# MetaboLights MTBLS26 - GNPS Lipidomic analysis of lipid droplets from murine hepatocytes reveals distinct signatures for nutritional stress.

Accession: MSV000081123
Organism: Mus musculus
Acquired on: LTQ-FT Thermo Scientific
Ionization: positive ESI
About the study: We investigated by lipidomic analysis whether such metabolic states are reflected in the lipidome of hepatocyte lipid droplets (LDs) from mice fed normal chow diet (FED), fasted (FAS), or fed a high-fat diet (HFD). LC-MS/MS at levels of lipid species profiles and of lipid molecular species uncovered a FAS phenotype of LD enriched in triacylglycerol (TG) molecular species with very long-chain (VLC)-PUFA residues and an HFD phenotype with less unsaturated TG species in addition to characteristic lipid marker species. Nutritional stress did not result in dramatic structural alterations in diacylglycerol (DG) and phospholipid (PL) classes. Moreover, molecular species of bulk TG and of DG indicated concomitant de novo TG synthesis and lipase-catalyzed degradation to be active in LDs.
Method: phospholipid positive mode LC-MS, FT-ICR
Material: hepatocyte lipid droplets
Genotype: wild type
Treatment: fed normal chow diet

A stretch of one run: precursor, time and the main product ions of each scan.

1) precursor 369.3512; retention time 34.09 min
95.034	24
121.065	21
135.010	62
146.999	62
149.172	34
161.152	69
175.056	39
189.192	52
203.167	59
215.177	38
217.078	30
229.218	31
233.233	59
243.185	100
247.290	22
257.208	59
259.297	83
273.301	33
281.017	50
287.276	58
327.040	48
328.119	36

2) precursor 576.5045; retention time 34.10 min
137.134	13
157.058	15
166.054	15
187.052	17
239.182	7
245.227	12
248.225	17
265.322	22
266.136	16
313.150	100
319.138	14
339.348	64
340.291	41
370.768	14
428.871	14
484.414	41
507.964	32
508.581	41
529.949	49
530.915	21
558.165	19
559.269	28

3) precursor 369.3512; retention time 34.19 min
95.024	24
135.076	61
147.068	51
149.136	33
161.033	67
175.138	37
189.134	53
203.173	54
215.144	41
217.186	26
219.168	21
229.231	39
233.266	78
243.156	100
257.206	57
259.255	50
273.320	25
281.079	50
287.127	55
313.231	32
327.064	61
351.128	25

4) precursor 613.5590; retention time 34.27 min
281.957	5
283.048	7
313.281	54
314.261	30
339.173	11
340.308	48
355.091	22
356.121	44
357.151	100
358.143	79
362.144	5
396.819	8
506.833	16
545.862	7
552.995	8
553.586	5
568.953	7
578.503	45
583.409	6
593.194	18
594.854	12
596.188	38

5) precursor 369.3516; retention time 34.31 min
109.027	26
121.119	22
134.993	61
147.061	45
149.090	42
161.065	81
175.127	34
189.147	60
203.155	73
215.186	44
217.225	29
229.139	44
233.200	100
243.198	92
257.254	62
259.182	48
273.300	37
280.940	42
287.190	66
313.343	26
327.073	48
328.095	47

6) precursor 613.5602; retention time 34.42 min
281.047	4
282.226	6
314.269	23
339.201	19
340.421	43
341.281	15
342.276	12
355.059	23
356.022	78
357.124	52
358.090	100
373.003	10
498.017	15
536.229	5
545.070	8
545.824	11
556.132	6
566.764	16
578.572	59
594.973	18
595.768	26
596.495	17

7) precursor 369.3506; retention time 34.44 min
95.056	25
109.097	25
135.083	82
147.000	90
149.116	45
161.056	74
175.216	37
189.149	60
203.188	50
215.180	39
217.175	36
219.174	25
229.157	34
233.236	92
243.195	100
257.214	85
259.201	70
273.255	44
281.056	55
287.165	64
327.059	52
328.073	43

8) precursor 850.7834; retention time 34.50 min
550.532	7
551.514	48
576.829	11
577.400	100
579.780	5
605.685	3
833.695	12

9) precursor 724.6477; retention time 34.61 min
425.246	100
451.252	87
452.031	3
453.378	5
479.499	5
567.946	3
577.430	42
605.616	6
656.865	2
678.138	2
702.582	2
707.531	14

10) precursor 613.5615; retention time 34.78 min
221.228	12
221.880	10
281.102	13
313.376	24
314.209	32
339.235	9
340.214	32
355.085	19
356.229	43
357.224	57
358.154	82
359.223	8
428.504	11
544.954	17
552.636	4
566.681	8
578.539	89
581.129	9
585.783	10
595.876	33
596.517	100
598.041	13

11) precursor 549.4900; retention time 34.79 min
133.046	9
135.104	13
138.909	5
149.139	12
219.103	18
237.298	100
239.023	7
313.369	88
402.812	20
404.455	3
429.364	5
480.909	15
502.818	3
503.784	26
507.860	10
531.437	33

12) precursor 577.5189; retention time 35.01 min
135.077	13
137.132	7
139.096	3
149.148	6
151.009	9
163.165	6
165.140	7
179.222	3
191.233	3
221.165	11
239.163	27
245.150	4
247.139	37
265.211	100
281.132	4
313.322	23
321.340	13
323.267	3
355.070	11
391.263	3
503.475	11
559.462	3
